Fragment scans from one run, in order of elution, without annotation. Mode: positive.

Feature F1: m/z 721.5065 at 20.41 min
m/z: 59.060 133.984 208.178 213.014 217.927 240.963 279.196 323.119 394.297 397.265 550.847 587.081 685.148 721.496
rel_int: 100 10 4 6 6 8 5 6 7 4 7 8 8 20

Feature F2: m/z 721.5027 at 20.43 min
m/z: 59.034 59.061 97.099 108.132 117.055 158.964 173.010 180.109 231.102 367.067 397.271 471.120 472.341 486.359 521.088 551.333 575.382 593.435
rel_int: 11 100 6 8 9 5 10 12 9 4 7 5 5 4 6 4 5 5

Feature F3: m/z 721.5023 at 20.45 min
m/z: 59.062 60.057 60.083 89.064 132.089 183.099 215.106 216.922 227.196 227.955 232.030 243.180 259.239 282.944 367.149 376.921 397.281 551.314 582.964 587.886 654.320
rel_int: 100 7 5 10 7 6 8 17 6 9 5 9 5 6 8 7 5 6 4 6 6

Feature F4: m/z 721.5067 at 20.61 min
m/z: 59.060 105.994 107.967 120.991 172.981 191.035 254.983 397.278 436.885 439.154 492.908 692.834 718.591 721.513
rel_int: 100 4 5 11 5 5 6 6 5 6 5 4 5 12

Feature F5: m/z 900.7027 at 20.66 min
m/z: 95.086 96.088 107.087 145.100 219.104 226.955 240.961 259.200 261.223 263.237 265.247 276.013 301.213 358.991 409.221 434.898 456.189 476.140 565.805 597.489 599.507 601.506 619.473 620.473 621.482 622.507 629.015 900.713
rel_int: 14 17 17 16 18 21 15 16 22 21 12 14 15 12 12 11 15 12 17 34 32 14 16 20 34 20 12 100

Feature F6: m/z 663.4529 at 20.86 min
m/z: 57.071 95.083 125.130 133.099 149.130 167.140 172.114 189.083 227.955 231.101 241.194 327.077 363.170 383.138 384.146 423.415 439.204 440.200 441.210 495.266 495.319 496.269 551.325 552.331 607.395 608.404 609.396 663.457
rel_int: 9 7 6 8 6 5 7 10 7 6 5 19 13 29 11 7 90 32 5 100 6 36 25 10 12 10 6 54

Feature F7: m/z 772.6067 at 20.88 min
m/z: 67.055 95.084 97.103 110.104 118.975 151.073 153.092 161.132 197.084 226.952 226.970 227.047 240.968 309.224 331.123 337.059 451.958 495.436 496.452 517.428 523.453 593.242 638.859 772.609
rel_int: 14 17 17 13 17 18 9 13 17 16 15 14 14 19 12 10 11 20 12 10 10 17 14 100

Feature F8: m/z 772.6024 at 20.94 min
m/z: 80.021 109.102 122.102 123.117 136.120 137.130 158.963 163.103 221.089 281.049 289.106 399.315 769.674 772.611
rel_int: 5 8 8 15 8 10 8 10 8 9 10 12 9 100

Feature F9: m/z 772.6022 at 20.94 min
m/z: 71.086 73.030 95.088 96.090 109.100 136.120 137.140 150.143 151.146 152.088 164.153 175.108 177.164 189.165 190.129 192.183 223.948 237.112 295.100 321.303 402.135 523.485 595.507 716.697 769.711 772.608
rel_int: 16 7 10 13 10 24 13 20 8 14 7 6 11 7 8 9 8 9 13 9 10 8 10 8 8 100

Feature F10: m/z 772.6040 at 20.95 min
m/z: 77.037 81.070 90.976 95.082 111.120 133.085 136.115 152.079 153.081 155.837 160.970 190.167 203.178 240.961 244.127 253.172 301.283 354.327 430.130 504.385 769.668 772.616
rel_int: 10 14 19 10 12 9 10 22 12 6 9 7 7 6 7 13 6 10 9 7 6 100

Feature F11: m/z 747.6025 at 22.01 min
m/z: 69.070 81.071 93.070 97.101 109.101 111.116 123.117 133.101 135.116 151.076 152.075 161.132 163.145 165.154 175.073 177.153 189.166 200.116 211.151 229.195 243.213 257.231 259.161 308.246 325.219 352.317 353.318 747.608
rel_int: 22 13 13 16 15 15 21 12 10 19 17 18 22 14 12 13 21 10 11 27 13 13 12 14 16 12 11 100

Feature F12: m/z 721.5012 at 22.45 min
m/z: 59.060 60.037 149.137 216.923 226.946 445.788 496.269 516.942 696.391 710.958
rel_int: 100 11 10 13 5 6 5 6 6 4

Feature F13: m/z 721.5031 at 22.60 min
m/z: 59.061 60.057 247.238 316.010 435.134 454.844 484.949 573.053 585.471 721.508
rel_int: 100 12 10 8 7 8 9 5 9 7

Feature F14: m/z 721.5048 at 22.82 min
m/z: 59.061 60.058 90.979 135.080 145.085 200.952 240.969 298.938 303.068 316.055 325.894 410.932 446.227 499.031 535.199 565.963 602.503 607.386 659.075 676.296 719.344 719.545
rel_int: 100 7 12 11 7 6 9 8 5 5 4 6 8 7 6 4 6 4 5 7 5 5

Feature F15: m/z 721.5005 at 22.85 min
m/z: 59.061 60.063 123.118 136.075 232.107 303.973 322.087 324.256 329.141 393.152 439.219 575.912 578.989 721.504
rel_int: 100 8 7 7 5 5 5 6 6 6 5 6 5 12

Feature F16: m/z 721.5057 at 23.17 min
m/z: 59.060 125.975 186.978 230.954 240.961 247.053 261.070 361.104 366.907 448.916 449.965 461.002 513.189 721.512
rel_int: 100 9 5 8 8 6 7 10 5 12 7 8 7 15

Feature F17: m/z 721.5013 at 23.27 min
m/z: 59.061 60.059 163.074 226.962 227.198 255.017 274.838 284.096 311.243 379.058 381.143 422.878 438.894 451.171 551.331 568.900 578.514 721.502
rel_int: 100 13 8 7 8 6 5 6 5 10 8 6 6 9 7 7 5 11

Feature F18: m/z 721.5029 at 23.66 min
m/z: 59.061 80.952 82.952 89.058 97.074 158.964 172.979 174.055 175.037 190.922 209.150 216.925 218.015 226.951 240.963 251.205 293.131 312.924 356.003 516.751 557.077 565.058 721.511
rel_int: 100 7 6 8 6 16 6 4 6 5 5 5 8 4 8 4 7 4 5 9 6 5 11

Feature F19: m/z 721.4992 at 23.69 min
m/z: 59.061 158.970 188.952 197.081 208.895 216.924 226.952 227.206 240.965 242.965 269.957 378.904 432.125 434.913 617.308 664.076 721.510
rel_int: 100 6 9 5 5 5 18 7 7 6 4 6 7 6 5 4 8

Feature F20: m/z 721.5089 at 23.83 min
m/z: 59.061 80.946 111.079 161.043 216.923 226.952 230.940 240.971 254.981 292.093 329.201 358.255 363.948 366.835 375.059 434.904 551.328 582.876 588.970 719.370 721.513
rel_int: 100 9 12 13 6 17 9 9 10 10 7 5 9 6 9 10 6 10 7 8 13

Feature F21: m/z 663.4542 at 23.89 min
m/z: 57.070 69.073 175.075 184.106 185.095 227.951 240.969 255.022 283.151 302.218 311.077 322.221 325.123 327.075 328.080 331.166 363.177 383.139 433.129 439.202 440.210 458.947 495.265 496.268 551.331 552.330 608.401 663.458
rel_int: 15 12 8 10 14 11 15 11 13 9 10 11 8 11 10 8 10 32 9 100 35 8 88 42 42 11 17 51

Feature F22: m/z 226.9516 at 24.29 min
m/z: 46.994 57.070 67.055 69.072 90.976 91.053 95.091 105.032 120.089 123.082 142.120 155.110 156.078 164.116 187.008
rel_int: 9 7 11 7 100 4 7 6 9 20 4 7 4 6 4

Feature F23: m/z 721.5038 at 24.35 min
m/z: 59.061 59.088 80.946 89.061 97.065 133.981 172.981 203.032 205.125 216.924 218.917 247.133 272.970 312.994 330.169 366.914 384.893 423.886 444.931 491.253 495.274 527.859 550.621 604.315 686.667 721.508
rel_int: 100 10 8 11 5 9 8 7 7 9 6 8 6 5 8 5 7 5 9 8 10 7 4 7 6 10

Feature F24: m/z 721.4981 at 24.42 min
m/z: 45.035 59.061 60.055 90.976 158.965 167.008 216.949 230.967 236.984 240.967 307.134 330.809 355.084 418.931 431.131 495.274 498.781 507.138 518.898 562.049 584.177 593.375 596.131 653.327
rel_int: 7 100 10 7 9 9 6 7 5 7 8 8 8 6 6 5 6 7 4 4 4 5 6 7

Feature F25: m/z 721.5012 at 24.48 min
m/z: 59.018 59.038 59.061 59.079 60.058 80.947 90.978 178.018 226.953 230.937 293.894 327.026 336.148 360.223 371.305 376.884 380.905 397.258 397.281 434.912 437.176 448.919 454.951 616.102 672.862 718.644
rel_int: 11 9 100 13 14 9 6 7 12 9 6 9 6 7 7 6 8 6 8 5 8 7 9 8 6 12

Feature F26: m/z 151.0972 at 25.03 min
m/z: 45.034 73.064 74.063 82.944 91.056 95.089 96.068 121.036 124.077 134.059
rel_int: 100 14 11 9 9 5 7 10 12 10

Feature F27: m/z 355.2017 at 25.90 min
m/z: 71.089 86.096 91.055 92.057 177.121 178.083 247.145 263.138 355.200
rel_int: 5 100 55 12 4 6 5 14 15

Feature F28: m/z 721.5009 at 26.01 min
m/z: 59.061 90.975 158.965 160.163 223.968 226.954 249.155 254.984 299.063 311.919 320.069 352.905 380.887 380.922 434.902 458.941 466.810 492.856 529.340 551.317 607.404
rel_int: 100 13 14 7 10 16 9 9 6 7 10 10 7 8 6 9 6 9 7 7 7

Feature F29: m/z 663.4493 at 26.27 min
m/z: 83.097 89.060 158.965 206.111 257.131 280.036 285.953 323.137 325.850 327.083 339.328 383.140 396.113 403.214 438.958 439.207 440.206 446.264 495.261 495.318 495.350 496.269 551.333 552.326 607.392 608.381 609.403 663.458
rel_int: 7 9 6 8 9 8 7 9 7 9 6 20 10 8 6 52 16 9 100 6 6 33 22 17 8 9 9 50

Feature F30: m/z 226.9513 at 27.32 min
m/z: 45.035 60.045 71.087 90.909 90.977 91.056 91.072 91.979 92.057 101.063 122.098 125.099 149.094 150.140 158.966 167.108 186.091 196.098
rel_int: 9 10 11 17 100 19 6 9 7 8 11 9 7 11 10 11 12 5

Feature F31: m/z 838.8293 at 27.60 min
m/z: 119.049 121.101 135.042 172.986 226.953 227.003 227.092 294.919 306.900 314.906 362.925 378.902 430.918 498.903 566.889 566.927 577.943 598.915 622.885 634.874 702.859 774.824 827.925
rel_int: 5 6 7 6 100 6 4 5 4 5 12 6 12 5 11 5 4 5 5 6 8 5 5

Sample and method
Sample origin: Nepenthes x ventrata
Acquired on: Bruker Daltonics maXis series
Sample: treatment: untreated (no prey); extract: non-polar (MTBE); method: diluted 1:10 injection, positive mode; material: leaf blade; time: 0 h
Dataset: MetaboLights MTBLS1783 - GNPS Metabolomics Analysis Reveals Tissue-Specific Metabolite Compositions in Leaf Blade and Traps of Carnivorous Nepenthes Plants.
